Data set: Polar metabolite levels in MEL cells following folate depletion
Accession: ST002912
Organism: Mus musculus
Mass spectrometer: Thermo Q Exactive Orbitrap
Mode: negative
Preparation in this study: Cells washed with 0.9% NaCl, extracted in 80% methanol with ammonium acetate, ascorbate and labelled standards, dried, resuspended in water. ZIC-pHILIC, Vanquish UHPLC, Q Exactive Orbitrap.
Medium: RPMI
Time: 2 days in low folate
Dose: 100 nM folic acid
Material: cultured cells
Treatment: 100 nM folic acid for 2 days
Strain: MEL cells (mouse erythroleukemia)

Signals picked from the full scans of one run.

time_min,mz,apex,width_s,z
11.36,318.061,1.3e5,16,-
11.36,380.017,1.1e5,21,-
11.36,332.064,9.6e4,16,-
11.36,104.036,6.1e4,28,-
11.36,469.012,4.3e4,12,-
11.36,94.978,3.8e4,12,-
11.36,326.189,3.5e4,9,-
11.40,349.055,4.6e5,21,1
11.40,357.001,3.5e5,16,-
11.40,383.048,1.9e5,49,-
11.40,435.056,1.5e5,16,-
11.40,394.013,1.5e5,21,-
11.40,239.004,7.6e4,37,-
11.40,302.012,6.0e4,9,-
11.40,337.001,5.7e4,12,-
11.40,475.032,5.6e4,12,-
11.40,189.505,4.8e4,14,-
11.40,541.035,4.5e4,9,-
11.42,519.054,2.6e5,9,-
11.44,132.031,3.9e5,14,-
11.44,445.017,3.4e5,9,-
11.44,254.992,2.7e5,14,-
11.44,199.002,2.6e5,16,-
11.44,347.004,2.2e5,12,-
11.44,400.995,2.0e5,19,1
11.44,160.963,1.5e5,14,-
11.44,447.064,1.4e5,14,-
11.44,381.083,1.3e5,19,-
11.44,428.086,1.0e5,12,-
11.44,359.004,9.5e4,16,-
11.44,212.037,9.0e4,14,-
11.44,523.059,8.8e4,12,-
11.44,281.005,8.0e4,14,-
11.44,395.025,7.7e4,19,-
11.44,685.117,7.6e4,12,-
11.44,328.993,7.6e4,9,-
11.44,304.062,7.4e4,14,-
11.44,378.983,6.5e4,14,-
11.44,173.958,6.1e4,51,-
11.44,360.106,5.9e4,12,-
11.44,220.984,5.8e4,14,-
11.44,399.999,5.6e4,12,-
11.44,297.154,5.5e4,58,-
11.44,136.964,5.3e4,21,-
11.44,236.949,5.2e4,14,-
11.44,272.089,4.5e4,9,-
11.44,766.025,3.8e4,12,-
11.44,258.039,3.6e4,9,-
11.44,263.042,3.0e4,9,-
11.48,361.019,5.5e5,16,1
11.48,186.047,4.3e5,14,2
11.48,377.014,3.5e5,19,-
11.48,331.009,3.5e5,12,-
11.48,535.086,3.0e5,14,2
11.48,370.980,2.4e5,12,-
11.48,589.111,1.9e5,12,-
11.48,232.953,1.8e5,14,-
11.48,262.964,1.7e5,23,-
11.48,226.943,1.5e5,16,-
11.48,340.969,1.5e5,12,-
11.48,241.058,1.2e5,14,-
11.48,559.096,9.5e4,9,-
11.48,471.079,9.1e4,14,-
11.48,375.039,8.1e4,33,-
11.48,365.014,7.0e4,14,-
11.48,451.051,6.2e4,12,-
11.48,369.005,5.5e4,9,-
11.48,481.002,5.3e4,12,-
11.48,282.963,4.8e4,9,-
11.48,401.059,4.3e4,28,-
11.48,93.035,4.2e4,37,-
11.52,402.013,5.9e5,16,1
11.52,332.022,5.0e5,16,1
11.52,206.968,1.6e5,16,-
11.52,288.960,1.4e5,16,-
11.52,275.089,1.1e5,12,-
11.52,395.084,8.0e4,12,-
11.52,366.938,7.1e4,14,-
11.52,254.044,7.0e4,14,-
11.52,322.046,5.9e4,12,-
11.52,257.968,3.7e4,46,-
11.52,341.074,3.6e4,16,-
11.52,134.989,3.5e4,9,-
11.52,312.173,3.2e4,9,-
11.52,235.992,3.1e4,12,-
11.55,125.025,1.1e5,33,-
11.55,241.013,1.0e5,14,-
11.55,371.540,7.4e4,14,-
11.55,549.133,7.1e4,16,-
11.55,189.005,6.3e4,44,-
11.55,233.530,5.6e4,9,-
11.55,386.067,5.2e4,26,-
11.55,127.052,3.9e4,44,-
11.55,86.025,2.9e4,9,-
11.59,289.069,5.2e5,12,1
11.59,261.073,2.0e5,12,-
11.59,135.945,1.2e5,79,-
11.59,271.058,1.1e5,12,-
11.59,122.968,1.1e5,51,-
11.59,170.997,8.5e4,53,-
